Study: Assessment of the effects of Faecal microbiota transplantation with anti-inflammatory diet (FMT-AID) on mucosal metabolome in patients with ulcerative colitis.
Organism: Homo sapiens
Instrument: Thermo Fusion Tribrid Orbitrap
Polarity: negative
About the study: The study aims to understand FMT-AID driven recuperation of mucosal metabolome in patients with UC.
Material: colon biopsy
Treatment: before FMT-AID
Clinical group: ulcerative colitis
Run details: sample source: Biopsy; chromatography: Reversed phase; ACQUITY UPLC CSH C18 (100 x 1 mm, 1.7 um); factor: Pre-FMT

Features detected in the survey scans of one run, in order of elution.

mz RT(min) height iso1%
207.8368 12.78 4.4e4 -
167.8366 12.78 3.7e4 -
259.8163 12.78 2.3e4 -
143.9349 12.78 9.6e3 -
169.0505 12.78 6.3e3 -
205.8397 12.81 5.1e4 -
91.0129 12.81 4.1e4 -
221.8425 12.81 4.0e4 -
121.9045 12.81 1.1e4 -
164.8361 12.81 1.0e4 -
297.8618 12.81 7.4e3 -
172.0615 12.81 5.9e3 -
215.8685 12.84 7.1e4 -
162.8390 12.84 3.0e4 -
135.9019 12.84 2.4e4 -
136.8630 12.84 2.1e4 -
327.8593 12.84 1.7e4 -
171.8316 12.84 1.1e4 -
202.9610 12.84 1.1e4 -
155.8655 12.84 1.1e4 -
189.8707 12.84 9.6e3 -
197.8079 12.84 9.4e3 -
284.9913 12.84 9.0e3 -
219.8627 12.84 8.2e3 -
221.8518 12.84 7.4e3 -
134.8659 12.87 2.8e4 -
125.8730 12.87 1.7e4 -
153.8685 12.87 1.7e4 -
182.8966 12.87 6.7e3 -
156.0301 12.87 6.1e3 -
91.0130 12.89 4.1e4 -
195.8109 12.89 7.7e3 -
174.9817 12.89 7.2e3 -
137.8989 12.89 7.2e3 -
225.0170 12.89 7.1e3 -
109.0293 12.89 6.8e3 -
524.9395 12.89 6.4e3 -
187.8738 12.92 1.4e4 -
338.8746 12.92 6.3e3 -
174.0020 12.92 5.4e3 -
146.9232 12.95 3.0e4 -
185.8750 12.95 1.0e4 -
223.8489 12.95 6.7e3 -
114.0559 12.98 7.0e3 -
154.9186 12.98 6.9e3 -
314.0236 12.98 5.5e3 -
143.9348 13.01 1.2e4 -
281.8544 13.01 9.5e3 -
91.0090 13.01 9.2e3 -
227.1290 13.01 7.3e3 -
305.0184 13.01 7.0e3 -
201.1132 13.01 6.7e3 -
166.0590 13.01 6.2e3 -
628.0703 13.07 1.4e4 -
171.8319 13.07 7.7e3 -
333.8958 13.07 6.1e3 -
231.8806 13.10 7.4e3 -
148.9389 13.13 7.3e3 -
132.0123 13.13 5.6e3 -
105.0190 13.16 9.0e3 -
246.9365 13.16 7.7e3 -
179.0713 13.16 6.2e3 -
221.8518 13.19 5.8e3 -
166.9985 13.22 7.4e3 -
257.0069 13.25 6.6e3 -
109.0293 13.25 6.0e3 -
91.0130 13.28 4.3e4 -
133.0141 13.28 6.8e3 -
374.9067 13.28 6.6e3 -
79.9572 13.31 6.1e3 -
146.9232 13.34 3.0e4 -
388.8741 13.34 8.7e3 -
112.9724 13.34 7.4e3 -
90.9939 13.37 4.0e4 -
342.0598 13.40 4.6e3 -
112.9877 13.43 1.1e4 -
96.9608 13.46 7.8e3 -
224.9214 13.46 7.2e3 -
205.0870 13.46 5.4e3 -
174.9605 13.52 7.9e3 -
617.9596 13.52 7.8e3 -
166.0590 13.52 5.4e3 -
272.9674 13.52 5.3e3 -
91.0131 13.58 4.1e4 -
154.9749 13.58 1.9e4 -
497.5690 13.58 7.6e3 -
475.8375 13.58 7.5e3 -
165.0192 13.58 5.4e3 -
91.0064 13.61 2.2e4 -
112.9874 13.61 1.2e4 -
149.0454 13.64 6.3e3 -
644.8518 13.64 6.1e3 -
240.8708 13.64 5.1e3 -
396.8913 13.67 7.9e3 -
196.0615 13.67 5.5e3 -
232.9446 13.70 9.2e3 -
159.9792 13.73 5.5e3 -
244.9479 13.76 6.4e3 -
511.8530 13.76 5.3e3 -
91.2349 13.79 5.8e3 -
166.9985 13.79 5.2e3 -
123.0279 13.88 5.5e3 -
354.9574 13.88 4.7e3 -
